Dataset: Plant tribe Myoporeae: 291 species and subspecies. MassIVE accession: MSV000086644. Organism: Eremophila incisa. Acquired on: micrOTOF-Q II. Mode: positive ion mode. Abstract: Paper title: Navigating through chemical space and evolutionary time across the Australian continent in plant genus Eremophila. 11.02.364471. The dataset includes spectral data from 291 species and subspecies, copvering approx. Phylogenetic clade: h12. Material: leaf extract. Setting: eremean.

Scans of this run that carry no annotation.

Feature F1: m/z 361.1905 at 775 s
{"mz": 131.0852, "int": 15}; {"mz": 159.1161, "int": 23}; {"mz": 187.1104, "int": 38}; {"mz": 205.0864, "int": 11}; {"mz": 215.1073, "int": 13}; {"mz": 233.1170, "int": 100}; {"mz": 234.1197, "int": 13}; {"mz": 255.1738, "int": 8}; {"mz": 283.1738, "int": 10}; {"mz": 301.1760, "int": 10}

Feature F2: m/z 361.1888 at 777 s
{"mz": 117.0692, "int": 7}; {"mz": 131.0858, "int": 10}; {"mz": 159.1156, "int": 21}; {"mz": 187.1108, "int": 34}; {"mz": 205.0849, "int": 11}; {"mz": 215.1061, "int": 14}; {"mz": 233.1167, "int": 100}; {"mz": 234.1200, "int": 14}; {"mz": 283.1703, "int": 7}; {"mz": 329.1749, "int": 8}

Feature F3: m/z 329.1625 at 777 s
{"mz": 91.0553, "int": 14}; {"mz": 117.0691, "int": 65}; {"mz": 131.0851, "int": 70}; {"mz": 159.1174, "int": 76}; {"mz": 160.1207, "int": 12}; {"mz": 169.0989, "int": 25}; {"mz": 187.1120, "int": 100}; {"mz": 188.1159, "int": 16}; {"mz": 215.1050, "int": 33}; {"mz": 233.1178, "int": 37}

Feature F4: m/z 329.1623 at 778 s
{"mz": 93.0690, "int": 12}; {"mz": 105.0687, "int": 22}; {"mz": 117.0690, "int": 65}; {"mz": 131.0855, "int": 88}; {"mz": 159.1160, "int": 86}; {"mz": 169.1010, "int": 25}; {"mz": 187.1111, "int": 100}; {"mz": 205.0872, "int": 15}; {"mz": 215.1042, "int": 24}; {"mz": 233.1156, "int": 40}

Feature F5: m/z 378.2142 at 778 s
{"mz": 159.1194, "int": 7}; {"mz": 187.1113, "int": 18}; {"mz": 233.1182, "int": 100}; {"mz": 234.1207, "int": 18}; {"mz": 283.1691, "int": 11}; {"mz": 301.1790, "int": 12}; {"mz": 329.1785, "int": 30}; {"mz": 330.1731, "int": 8}; {"mz": 347.1830, "int": 13}; {"mz": 376.2575, "int": 31}

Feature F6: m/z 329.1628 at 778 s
{"mz": 105.0695, "int": 13}; {"mz": 117.0692, "int": 73}; {"mz": 131.0859, "int": 73}; {"mz": 159.1161, "int": 82}; {"mz": 169.1018, "int": 16}; {"mz": 187.1104, "int": 100}; {"mz": 188.1138, "int": 13}; {"mz": 205.0841, "int": 17}; {"mz": 215.1069, "int": 18}; {"mz": 233.1184, "int": 31}

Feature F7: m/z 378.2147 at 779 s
{"mz": 159.1159, "int": 10}; {"mz": 187.1139, "int": 17}; {"mz": 233.1174, "int": 100}; {"mz": 234.1197, "int": 15}; {"mz": 283.1686, "int": 7}; {"mz": 301.1776, "int": 11}; {"mz": 302.1852, "int": 9}; {"mz": 329.1749, "int": 26}; {"mz": 347.1873, "int": 16}; {"mz": 376.2583, "int": 25}

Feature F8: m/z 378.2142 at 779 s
{"mz": 159.1146, "int": 10}; {"mz": 187.1100, "int": 19}; {"mz": 215.1055, "int": 9}; {"mz": 233.1156, "int": 100}; {"mz": 234.1223, "int": 19}; {"mz": 283.1696, "int": 8}; {"mz": 301.1820, "int": 10}; {"mz": 329.1741, "int": 33}; {"mz": 347.1857, "int": 12}; {"mz": 376.2567, "int": 19}

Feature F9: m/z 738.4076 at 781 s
{"mz": 233.1169, "int": 3}; {"mz": 329.1714, "int": 25}; {"mz": 330.1706, "int": 6}; {"mz": 347.1831, "int": 14}; {"mz": 361.1997, "int": 100}; {"mz": 362.2036, "int": 23}; {"mz": 376.2665, "int": 6}; {"mz": 377.3130, "int": 3}; {"mz": 378.2239, "int": 26}; {"mz": 379.2326, "int": 10}

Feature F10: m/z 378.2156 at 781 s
{"mz": 159.1162, "int": 10}; {"mz": 187.1084, "int": 16}; {"mz": 215.1041, "int": 12}; {"mz": 233.1171, "int": 100}; {"mz": 234.1200, "int": 14}; {"mz": 283.1694, "int": 9}; {"mz": 301.1797, "int": 9}; {"mz": 329.1756, "int": 28}; {"mz": 347.1815, "int": 9}; {"mz": 376.2598, "int": 22}

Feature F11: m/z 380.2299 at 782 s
{"mz": 131.0834, "int": 19}; {"mz": 145.1019, "int": 21}; {"mz": 173.1313, "int": 27}; {"mz": 187.1108, "int": 20}; {"mz": 219.1395, "int": 23}; {"mz": 233.1188, "int": 100}; {"mz": 234.1187, "int": 37}; {"mz": 267.1709, "int": 19}; {"mz": 329.1728, "int": 32}; {"mz": 330.1801, "int": 23}

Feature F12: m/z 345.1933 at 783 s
{"mz": 93.0721, "int": 28}; {"mz": 117.0692, "int": 28}; {"mz": 119.0842, "int": 32}; {"mz": 131.0855, "int": 73}; {"mz": 145.1008, "int": 59}; {"mz": 173.1329, "int": 100}; {"mz": 185.1312, "int": 41}; {"mz": 201.1266, "int": 31}; {"mz": 219.1370, "int": 41}; {"mz": 267.1781, "int": 38}
